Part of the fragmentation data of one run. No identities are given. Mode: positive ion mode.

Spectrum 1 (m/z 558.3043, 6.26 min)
- 86.9061 : 48
- 122.0592 : 162
- 140.0686 : 208
- 141.0724 : 82
- 142.0253 : 58
- 158.0802 : 470
- 162.0564 : 109
- 163.0495 : 76
- 176.0899 : 240
- 208.0602 : 136
- 213.1639 : 56
- 219.9991 : 52
- 220.0353 : 158
- 276.0732 : 125
- 285.2408 : 999
- 286.2413 : 129
- 294.0701 : 74
- 299.2566 : 126
- 355.2507 : 62
- 374.3985 : 65
- 412.3253 : 50
- 442.2976 : 56
- 473.4959 : 48
- 485.7745 : 56
- 486.2657 : 171
- 496.2460 : 49
- 504.2690 : 335
- 505.2776 : 110
- 522.2775 : 158
- 523.3075 : 74
- 540.2827 : 110
- 543.2557 : 64
- 555.2615 : 171
- 555.3539 : 111
- 556.2711 : 66
- 558.3012 : 598

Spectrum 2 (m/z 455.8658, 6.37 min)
- 109.1017 : 39
- 119.0822 : 31
- 133.0988 : 35
- 145.1002 : 36
- 147.1153 : 42
- 149.1315 : 45
- 159.1176 : 32
- 161.1315 : 46
- 173.1338 : 43
- 185.1331 : 30
- 209.1334 : 36
- 213.1613 : 39
- 355.7861 : 31
- 356.2857 : 68
- 356.7873 : 32
- 357.2795 : 120
- 394.3134 : 76
- 396.3244 : 61
- 408.3224 : 34
- 410.8403 : 999
- 411.3422 : 567
- 411.8431 : 191
- 412.2747 : 31
- 412.3441 : 35
- 414.3355 : 42
- 415.2848 : 113
- 419.8446 : 760
- 420.3462 : 476
- 420.8477 : 80
- 421.2789 : 35
- 421.3521 : 35
- 428.8506 : 636
- 429.3521 : 414
- 429.8540 : 104
- 430.3547 : 32
- 449.2599 : 45

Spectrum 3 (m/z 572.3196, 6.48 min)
- 97.1002 : 30
- 122.0592 : 115
- 137.1336 : 26
- 140.0694 : 43
- 158.0802 : 245
- 159.0845 : 54
- 176.0904 : 193
- 177.0901 : 24
- 179.0550 : 25
- 194.1051 : 38
- 220.0345 : 84
- 238.2501 : 32
- 243.2194 : 26
- 274.0618 : 35
- 276.0669 : 28
- 299.2582 : 999
- 300.2614 : 161
- 305.0929 : 33
- 393.2100 : 24
- 440.2727 : 35
- 500.2752 : 111
- 501.2764 : 70
- 518.2317 : 38
- 518.2882 : 297
- 519.2913 : 110
- 536.2922 : 58
- 537.3032 : 28
- 554.3053 : 82
- 554.3525 : 28
- 555.3094 : 40
- 569.2772 : 197
- 569.3551 : 32
- 570.2853 : 126
- 570.3417 : 26
- 570.4294 : 32
- 572.3191 : 893

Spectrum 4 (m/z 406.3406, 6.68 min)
- 83.0620 : 15
- 84.0439 : 15
- 120.9937 : 15
- 132.0711 : 19
- 133.0986 : 15
- 135.0910 : 16
- 135.1244 : 21
- 138.0207 : 39
- 140.9907 : 33
- 154.9310 : 15
- 156.0787 : 15
- 168.1031 : 23
- 173.1206 : 26
- 179.1328 : 19
- 203.1797 : 19
- 209.1270 : 26
- 221.1966 : 18
- 253.0840 : 18
- 265.0456 : 18
- 317.2867 : 19
- 327.2743 : 16
- 333.3284 : 338
- 334.3283 : 46
- 352.2735 : 23
- 359.2031 : 18
- 360.3379 : 96
- 362.3535 : 89
- 364.3603 : 15
- 385.1398 : 17
- 387.2974 : 21
- 389.2186 : 15
- 390.2650 : 22
- 391.3334 : 29
- 402.1220 : 16
- 404.2869 : 52
- 406.3430 : 999

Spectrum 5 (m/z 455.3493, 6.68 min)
- 81.0703 : 197
- 95.0842 : 315
- 119.0865 : 336
- 121.0992 : 197
- 123.1163 : 352
- 125.0913 : 201
- 137.0598 : 229
- 147.1138 : 242
- 149.1312 : 479
- 161.1328 : 225
- 163.1486 : 483
- 173.1258 : 225
- 187.1502 : 418
- 189.1657 : 385
- 190.1664 : 192
- 191.1777 : 336
- 199.1461 : 225
- 201.1642 : 483
- 202.1254 : 377
- 203.1754 : 413
- 205.1236 : 180
- 205.1653 : 188
- 205.1929 : 258
- 233.1530 : 299
- 247.1761 : 225
- 285.2340 : 303
- 299.2593 : 303
- 311.2603 : 332
- 364.3033 : 209
- 435.2638 : 250
- 435.3559 : 180
- 437.3464 : 295
- 439.3620 : 201
- 453.3308 : 381
- 453.3812 : 233
- 455.3546 : 999

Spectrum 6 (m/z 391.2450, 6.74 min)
- 81.0728 : 27
- 85.1029 : 30
- 93.0700 : 19
- 110.0720 : 20
- 118.0694 : 20
- 121.0986 : 24
- 126.0989 : 20
- 132.0632 : 20
- 135.1166 : 19
- 142.0847 : 20
- 152.0574 : 21
- 156.0716 : 21
- 167.0695 : 24
- 174.1081 : 19
- 179.1420 : 27
- 221.1156 : 20
- 222.9991 : 24
- 223.1640 : 27
- 237.2449 : 29
- 266.1531 : 27
- 273.8721 : 26
- 293.0312 : 21
- 329.2058 : 18
- 335.1935 : 18
- 354.2468 : 19
- 366.7356 : 22
- 371.1062 : 20
- 371.2488 : 20
- 373.2701 : 19
- 377.3144 : 37
- 378.6706 : 19
- 385.7620 : 27
- 389.2108 : 39
- 389.2505 : 36
- 389.3191 : 55
- 391.2445 : 999

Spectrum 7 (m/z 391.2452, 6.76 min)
- 95.0623 : 26
- 101.0592 : 18
- 106.0515 : 20
- 107.0636 : 19
- 117.0640 : 20
- 119.0839 : 18
- 123.0473 : 27
- 123.1176 : 21
- 134.0235 : 57
- 135.1199 : 36
- 137.0970 : 18
- 145.0964 : 42
- 147.1210 : 23
- 149.0279 : 21
- 166.0856 : 18
- 167.0643 : 31
- 169.1246 : 19
- 179.0845 : 19
- 197.9993 : 29
- 199.1210 : 19
- 204.0036 : 20
- 218.1528 : 23
- 231.1253 : 18
- 269.2487 : 22
- 310.7542 : 20
- 317.2384 : 26
- 351.1911 : 19
- 359.1153 : 23
- 372.2464 : 18
- 373.2247 : 20
- 374.2863 : 23
- 376.2991 : 19
- 377.7357 : 27
- 389.2349 : 111
- 389.2946 : 22
- 391.2450 : 999

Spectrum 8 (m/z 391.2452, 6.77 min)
- 95.0644 : 29
- 95.0858 : 36
- 97.1001 : 30
- 103.1265 : 28
- 119.0858 : 28
- 123.0455 : 30
- 133.0975 : 34
- 134.0264 : 102
- 136.0608 : 28
- 137.9311 : 45
- 149.0226 : 69
- 156.0785 : 28
- 161.0463 : 42
- 163.1505 : 65
- 167.0674 : 26
- 169.1204 : 37
- 206.0977 : 31
- 215.1626 : 29
- 223.1385 : 28
- 224.2034 : 34
- 233.1137 : 40
- 243.0888 : 36
- 243.2020 : 31
- 277.2780 : 45
- 305.1451 : 35
- 313.1339 : 34
- 320.8386 : 28
- 335.9786 : 29
- 343.1804 : 29
- 355.2842 : 28
- 360.1427 : 40
- 371.2064 : 48
- 373.0259 : 29
- 373.2828 : 41
- 389.2516 : 57
- 391.2457 : 999

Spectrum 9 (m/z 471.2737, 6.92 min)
- 109.0997 : 33
- 121.1020 : 47
- 147.1196 : 31
- 149.0966 : 61
- 155.0099 : 101
- 159.1175 : 54
- 161.1308 : 60
- 173.0210 : 48
- 173.1316 : 58
- 175.1454 : 67
- 177.0518 : 46
- 177.1603 : 78
- 185.1320 : 35
- 189.1613 : 32
- 191.1807 : 32
- 193.1638 : 61
- 199.1554 : 48
- 215.1455 : 42
- 233.1515 : 85
- 243.1730 : 34
- 271.2022 : 37
- 299.2072 : 33
- 299.2572 : 999
- 300.2606 : 194
- 409.3134 : 125
- 410.3090 : 33
- 411.3279 : 63
- 427.3864 : 36
- 435.2479 : 47
- 439.3276 : 61
- 453.2682 : 100
- 453.3628 : 32
- 455.3275 : 37
- 457.3332 : 74
- 469.2950 : 40
- 469.3547 : 50

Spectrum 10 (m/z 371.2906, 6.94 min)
- 81.0732 : 448
- 85.0262 : 116
- 107.0835 : 116
- 121.0994 : 188
- 123.1164 : 197
- 133.0995 : 166
- 137.0432 : 152
- 144.1124 : 139
- 151.1140 : 157
- 181.0875 : 121
- 181.1243 : 130
- 182.0969 : 116
- 209.1493 : 229
- 219.1699 : 215
- 221.1539 : 112
- 227.2598 : 157
- 235.1381 : 143
- 235.1639 : 121
- 259.0974 : 134
- 260.2226 : 116
- 271.0926 : 175
- 271.2386 : 139
- 274.2512 : 134
- 277.2153 : 278
- 278.2851 : 211
- 285.0125 : 139
- 290.2817 : 139
- 298.2761 : 139
- 308.8817 : 112
- 334.2359 : 116
- 351.2536 : 426
- 352.2581 : 121
- 354.3024 : 345
- 369.2890 : 251
- 369.4131 : 116
- 371.2945 : 999

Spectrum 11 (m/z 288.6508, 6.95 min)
- 95.0824 : 333
- 104.1043 : 678
- 108.9797 : 413
- 122.1029 : 344
- 123.1120 : 287
- 142.9863 : 413
- 153.1263 : 287
- 161.1279 : 505
- 184.0630 : 276
- 185.0107 : 264
- 190.9015 : 287
- 191.1496 : 425
- 211.0920 : 253
- 214.9452 : 299
- 221.1005 : 402
- 226.0260 : 287
- 228.9779 : 299
- 233.0858 : 310
- 237.9923 : 459
- 240.0968 : 999
- 256.0008 : 861
- 258.0133 : 539
- 259.8401 : 299
- 268.1165 : 321
- 271.2102 : 310
- 275.0115 : 287
- 276.1113 : 379
- 279.1335 : 333
- 280.1415 : 356

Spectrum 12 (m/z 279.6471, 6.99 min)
- 83.0875 : 333
- 86.0972 : 477
- 95.0863 : 255
- 97.0639 : 322
- 104.1024 : 555
- 109.0243 : 388
- 109.1012 : 433
- 112.9919 : 377
- 123.1176 : 999
- 124.1145 : 266
- 142.8509 : 422
- 149.0160 : 244
- 149.1299 : 255
- 152.8215 : 366
- 163.0125 : 333
- 167.0384 : 344
- 169.0296 : 366
- 184.0767 : 522
- 187.0254 : 255
- 190.9461 : 300
- 202.1166 : 300
- 210.9729 : 333
- 228.9761 : 322
- 246.9886 : 300
- 249.0160 : 255
- 254.0265 : 255
- 257.7737 : 466
- 258.1344 : 266
- 259.1355 : 500
- 267.1219 : 388
- 271.1430 : 333
- 278.1291 : 400

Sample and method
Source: Mus musculus
Instrument: Bruker impact HD (Q-TOF)
Study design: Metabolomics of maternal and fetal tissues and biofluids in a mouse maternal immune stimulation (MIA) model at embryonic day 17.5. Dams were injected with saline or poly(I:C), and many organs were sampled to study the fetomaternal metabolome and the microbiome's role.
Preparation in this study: Tissue and biofluid extracts analysed by LC-MS/MS on a Bruker impact HD Q-TOF.
Material: feces
Time: embryonic day 17.5
Treatment: saline (vehicle control)
Study: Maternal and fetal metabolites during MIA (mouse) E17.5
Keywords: Microbiome, pregnancy, fetomaternal
